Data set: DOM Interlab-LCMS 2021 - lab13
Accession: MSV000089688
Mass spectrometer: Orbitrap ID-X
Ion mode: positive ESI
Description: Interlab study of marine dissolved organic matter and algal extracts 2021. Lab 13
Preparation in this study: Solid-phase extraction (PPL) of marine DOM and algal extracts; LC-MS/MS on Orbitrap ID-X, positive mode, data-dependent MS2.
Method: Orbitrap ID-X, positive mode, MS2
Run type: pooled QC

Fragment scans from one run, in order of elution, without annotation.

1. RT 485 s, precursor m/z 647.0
(215.3, 100), (647.0, 22), (612.0, 21), (173.5, 20),
(303.5, 17), (259.4, 17), (133.2, 16), (216.3, 14),
(89.1, 14), (173.5, 12), (347.5, 8), (613.0, 7),
(630.0, 7), (260.4, 4), (177.3, 3), (151.7, 3),
(129.5, 3), (156.6, 3), (447.0, 3), (216.1, 3),
(166.7, 3), (246.1, 3), (161.0, 3)

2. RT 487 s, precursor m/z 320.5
(137.2, 100), (121.2, 36), (184.3, 33), (167.3, 21),
(128.2, 11), (279.4, 5), (111.2, 5), (149.2, 4),
(138.2, 3), (107.2, 2), (93.2, 2)

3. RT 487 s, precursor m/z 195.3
(195.3, 100), (138.2, 83), (89.1, 56), (195.3, 25),
(114.1, 24), (133.2, 18), (113.1, 15), (73.0, 14),
(110.1, 11), (136.2, 10), (72.0, 10), (110.2, 9),
(173.5, 9), (137.2, 7), (83.1, 7), (137.0, 6),
(80.3, 6), (77.6, 6), (156.0, 6), (123.6, 5),
(129.9, 5), (62.3, 5), (141.9, 5), (110.5, 5),
(106.6, 5), (86.5, 5)

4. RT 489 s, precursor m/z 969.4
(129.2, 100), (173.5, 94), (309.4, 93), (319.5, 46),
(465.7, 24), (273.4, 23), (147.2, 22), (255.3, 21),
(145.2, 21), (310.4, 18), (320.5, 18), (127.2, 17),
(173.5, 16), (111.2, 16), (466.7, 16), (413.5, 10),
(130.2, 9), (411.7, 9), (393.5, 8), (164.4, 8),
(165.4, 7), (121.9, 7), (148.9, 6), (132.1, 6),
(97.1, 6), (107.1, 6)

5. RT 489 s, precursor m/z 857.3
(469.8, 100), (470.8, 65), (173.5, 31), (665.0, 14),
(652.2, 9), (173.5, 9), (664.0, 8), (561.2, 8),
(488.8, 8), (323.2, 7), (756.0, 7), (594.5, 7),
(834.4, 7), (305.0, 7), (381.5, 6), (445.7, 6),
(300.2, 6), (189.9, 6), (170.9, 6), (174.0, 6),
(181.9, 6), (134.6, 5), (153.2, 5), (151.1, 5),
(116.5, 5), (125.3, 4), (116.2, 4), (101.8, 4)

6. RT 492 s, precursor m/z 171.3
(171.3, 100), (72.1, 89), (89.2, 60), (83.2, 28),
(55.1, 23), (70.1, 5), (130.2, 5), (131.1, 5),
(130.3, 4), (66.0, 4), (146.8, 3), (126.1, 3),
(64.0, 3), (125.1, 3), (123.4, 3), (151.0, 3),
(137.5, 3), (66.6, 3), (77.3, 3), (128.0, 3),
(146.0, 3), (51.1, 3), (72.8, 3), (64.8, 3),
(166.1, 3)

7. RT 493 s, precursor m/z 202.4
(202.4, 100), (57.1, 19), (173.5, 12), (62.1, 10),
(71.2, 6), (184.4, 5), (107.2, 5), (71.2, 5),
(96.8, 4), (85.2, 4), (56.9, 4), (77.2, 4),
(103.7, 4), (166.4, 4), (55.8, 4), (85.9, 4),
(65.0, 4), (54.2, 4), (125.1, 4)

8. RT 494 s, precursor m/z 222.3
(222.3, 100), (58.1, 50), (119.2, 43), (178.3, 40),
(91.1, 32), (135.2, 29), (112.1, 25), (163.2, 22),
(173.5, 13), (158.1, 11), (153.1, 10), (181.2, 9),
(130.1, 8), (118.2, 8), (107.2, 7), (59.1, 7),
(140.1, 6), (140.1, 5), (222.4, 5), (222.4, 5),
(159.1, 5), (164.0, 4), (57.4, 4), (101.9, 4),
(96.6, 4), (129.5, 4), (141.1, 3), (53.7, 3)

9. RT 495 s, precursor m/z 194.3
(135.2, 100), (194.3, 95), (58.1, 25), (112.1, 13),
(107.2, 12), (149.2, 9), (173.5, 6), (112.1, 6),
(130.1, 5), (71.0, 4), (130.1, 4), (71.0, 4),
(146.8, 4), (164.0, 3), (94.8, 3), (112.1, 3),
(110.1, 3), (96.3, 3), (70.7, 3), (89.0, 3),
(145.5, 3), (72.2, 3), (59.7, 3), (112.9, 3),
(92.6, 3), (63.9, 2)

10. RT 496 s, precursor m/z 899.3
(511.8, 100), (512.9, 80), (173.5, 13), (173.5, 9),
(707.1, 7), (451.8, 6), (529.9, 6), (530.9, 4),
(405.7, 4), (512.9, 4), (706.1, 3), (434.7, 3),
(493.8, 2), (452.8, 2), (261.4, 2), (344.0, 2),
(364.4, 2)

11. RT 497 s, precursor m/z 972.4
(439.8, 100), (440.8, 73), (603.0, 22), (173.5, 19),
(602.0, 15), (173.5, 10), (457.8, 9), (635.0, 7),
(634.0, 7), (458.8, 5), (797.2, 5), (439.8, 4),
(796.2, 4), (217.4, 3), (285.5, 3), (422.8, 3),
(456.8, 3), (421.8, 3), (863.5, 2), (655.9, 2),
(431.6, 2), (344.6, 2)

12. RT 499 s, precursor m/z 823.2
(173.5, 100), (319.5, 26), (145.2, 11), (320.5, 10),
(323.2, 9), (624.2, 9), (325.4, 9), (594.2, 9),
(464.3, 8), (378.3, 8), (308.1, 8), (457.0, 7),
(185.6, 7), (356.8, 7), (155.8, 5), (109.0, 5),
(113.7, 5), (104.8, 4), (97.8, 4), (90.7, 3)

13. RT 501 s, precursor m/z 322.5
(137.2, 100), (186.3, 27), (123.2, 15), (173.5, 13),
(187.3, 8), (169.3, 6), (173.5, 6), (151.3, 5),
(138.2, 4), (109.2, 3), (133.2, 3), (81.2, 2)

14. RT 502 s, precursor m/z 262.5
(262.5, 100), (214.4, 51), (173.5, 24), (173.5, 9),
(88.2, 9), (74.1, 7), (56.1, 7), (122.2, 5),
(57.1, 5), (262.5, 4), (58.1, 3), (244.5, 3),
(74.3, 3), (118.1, 2), (98.4, 2), (118.2, 2),
(134.7, 2), (213.9, 2)

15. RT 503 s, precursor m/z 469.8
(469.8, 100), (175.3, 12), (233.4, 8), (451.8, 6),
(189.4, 5), (173.5, 5), (187.3, 4), (237.4, 4),
(149.3, 4), (405.7, 4), (135.3, 3), (433.7, 3),
(173.3, 3), (215.4, 3), (217.4, 3), (119.2, 3),
(109.2, 2), (107.2, 2), (205.4, 2), (191.4, 2),
(389.7, 2), (423.7, 2), (452.8, 2), (257.3, 1),
(414.3, 1), (161.1, 1), (112.1, 1)

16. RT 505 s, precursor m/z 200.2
(115.1, 100), (56.0, 61), (138.1, 48), (159.1, 25),
(154.1, 19), (177.1, 17), (136.1, 15), (118.1, 9),
(173.5, 9), (126.1, 8), (200.2, 8), (91.0, 7),
(114.1, 7), (73.0, 6), (129.1, 5), (200.3, 5),
(108.1, 4), (97.1, 4), (149.1, 4), (147.1, 4),
(136.1, 4), (55.8, 3), (200.3, 3), (71.3, 3),
(61.3, 3), (142.7, 3), (99.0, 3), (74.2, 2)

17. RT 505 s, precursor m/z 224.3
(224.4, 100), (114.1, 71), (93.2, 59), (160.1, 37),
(165.2, 36), (132.1, 33), (155.1, 30), (142.1, 25),
(121.2, 25), (183.2, 24), (79.1, 18), (58.1, 13),
(91.1, 10), (73.0, 8), (60.1, 8), (156.1, 6),
(95.1, 6), (201.2, 5), (57.0, 5), (119.2, 4),
(179.2, 3), (91.0, 3), (178.1, 3), (173.5, 2),
(105.1, 2), (157.1, 2), (103.2, 1), (115.1, 1)

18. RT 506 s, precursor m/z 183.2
(114.1, 100), (119.1, 71), (142.1, 27), (132.1, 21),
(60.0, 20), (57.0, 16), (101.1, 15), (142.1, 14),
(73.0, 11), (173.5, 10), (155.1, 10), (183.4, 9),
(160.1, 7), (91.0, 7), (98.1, 6), (99.0, 5),
(146.8, 4), (131.1, 4), (81.3, 4), (95.1, 4),
(72.0, 4), (89.3, 4), (58.1, 4), (67.4, 4)

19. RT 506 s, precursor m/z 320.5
(137.2, 100), (167.3, 65), (184.3, 22), (279.4, 12),
(139.2, 9), (149.2, 6), (168.3, 3), (280.4, 3),
(219.3, 3), (121.2, 2), (138.2, 2)

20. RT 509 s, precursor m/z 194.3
(194.3, 100), (135.2, 97), (58.1, 21), (173.5, 19),
(107.2, 13), (149.2, 10), (112.1, 8), (112.1, 8),
(71.0, 7), (130.1, 5), (153.1, 4), (176.2, 4),
(71.0, 3), (130.1, 3), (59.9, 3), (145.3, 3),
(92.3, 3), (169.4, 3), (101.2, 3), (112.2, 3),
(76.5, 3), (69.8, 3), (59.1, 3), (138.6, 3)

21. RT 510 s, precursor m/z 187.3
(88.1, 100), (187.3, 55), (83.2, 34), (173.5, 27),
(55.1, 14), (120.1, 5), (105.2, 3), (60.0, 3),
(160.8, 3), (134.7, 3), (68.9, 2), (121.3, 2),
(121.2, 2), (146.8, 2), (51.7, 2), (63.1, 2),
(100.0, 2), (100.1, 2)

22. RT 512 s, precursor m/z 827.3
(439.8, 100), (173.5, 50), (440.8, 40), (457.8, 9),
(474.8, 5), (422.8, 5), (653.2, 5), (275.5, 5),
(456.8, 5), (415.7, 4), (226.3, 4), (352.4, 4),
(240.1, 4), (323.1, 4), (245.3, 4), (222.1, 4),
(171.1, 4), (138.3, 3), (126.3, 3), (121.6, 3),
(112.8, 3), (110.5, 3), (128.3, 3), (132.1, 3),
(122.6, 3), (113.9, 2), (127.0, 2), (102.0, 2)

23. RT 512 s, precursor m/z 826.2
(439.8, 100), (455.8, 30), (173.5, 11), (437.8, 10),
(456.8, 8), (173.5, 8), (634.0, 6), (473.8, 6),
(439.8, 5), (141.2, 5), (438.8, 5), (475.1, 5),
(256.4, 5), (217.4, 4), (250.9, 4), (160.4, 4),
(128.5, 4), (185.9, 3), (150.2, 3), (179.2, 3),
(160.4, 3), (161.7, 3), (126.9, 3), (122.8, 3),
(120.5, 3), (129.5, 3), (116.9, 3)

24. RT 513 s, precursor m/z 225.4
(118.1, 100), (225.4, 64), (162.1, 40), (114.1, 28),
(225.4, 25), (117.1, 24), (144.1, 19), (93.2, 19),
(100.1, 19), (94.2, 17), (166.2, 16), (141.1, 15),
(85.0, 11), (185.2, 11), (100.2, 10), (140.1, 9),
(122.2, 9), (142.1, 9), (99.1, 9), (115.1, 7),
(165.2, 7), (83.2, 7), (80.1, 6), (57.0, 6),
(79.1, 6), (121.2, 5), (143.1, 4), (144.1, 4)

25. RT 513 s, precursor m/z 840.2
(173.5, 100), (469.8, 29), (470.8, 19), (451.8, 19),
(452.8, 12), (433.7, 10), (141.2, 10), (754.5, 9),
(311.2, 8), (388.1, 8), (761.8, 8), (159.3, 8),
(833.2, 8), (191.8, 8), (428.1, 8), (267.5, 7),
(207.2, 7), (156.1, 7), (245.4, 7), (200.3, 7),
(167.8, 6), (174.0, 6), (208.8, 6), (161.5, 6),
(192.0, 6), (154.7, 6), (137.8, 6), (119.8, 6)

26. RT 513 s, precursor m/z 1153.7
(173.5, 100), (767.2, 25), (580.9, 22), (579.9, 22),
(599.0, 21), (598.0, 16), (453.8, 16), (454.8, 9),
(189.4, 9), (407.7, 8), (766.2, 8), (408.7, 7),
(1023.7, 7), (810.6, 6), (413.8, 6), (771.1, 6),
(561.6, 6), (192.3, 6), (383.6, 5), (261.6, 5),
(174.8, 5), (352.0, 5), (171.8, 5), (126.6, 4)

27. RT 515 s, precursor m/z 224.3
(224.4, 100), (114.1, 66), (93.2, 60), (165.2, 41),
(160.1, 36), (132.1, 31), (155.1, 27), (142.1, 25),
(121.2, 24), (183.2, 22), (79.1, 20), (58.1, 15),
(91.1, 10), (60.1, 8), (73.0, 7), (95.1, 6),
(156.1, 5), (57.0, 5), (119.2, 5), (201.2, 5),
(179.2, 3), (178.1, 2), (91.0, 2), (105.1, 2),
(133.1, 2), (173.5, 2), (119.1, 1), (184.2, 1)

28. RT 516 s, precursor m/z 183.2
(114.1, 100), (119.1, 88), (142.1, 35), (60.0, 25),
(57.0, 22), (101.1, 18), (132.1, 16), (142.1, 15),
(73.0, 11), (183.4, 9), (155.1, 9), (91.0, 8),
(95.2, 7), (173.5, 7), (160.1, 7), (98.1, 5),
(52.5, 4), (96.5, 4)

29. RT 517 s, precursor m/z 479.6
(311.3, 100), (479.6, 93), (334.4, 66), (173.5, 43),
(293.3, 31), (266.2, 18), (289.3, 9), (312.3, 9),
(207.2, 9), (152.1, 9), (189.2, 7), (352.3, 5),
(156.4, 5), (148.1, 5), (225.3, 5), (366.1, 5),
(467.8, 5), (74.4, 5), (192.6, 5), (335.4, 5),
(199.3, 5), (176.7, 5), (79.5, 4), (124.8, 4)

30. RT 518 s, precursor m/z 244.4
(226.4, 100), (180.4, 23), (163.3, 15), (81.2, 10),
(95.2, 10), (83.2, 10), (97.2, 7), (121.2, 7),
(107.2, 7), (69.1, 7), (55.1, 6), (198.4, 6),
(181.3, 5), (173.3, 5), (57.1, 5), (124.2, 4)
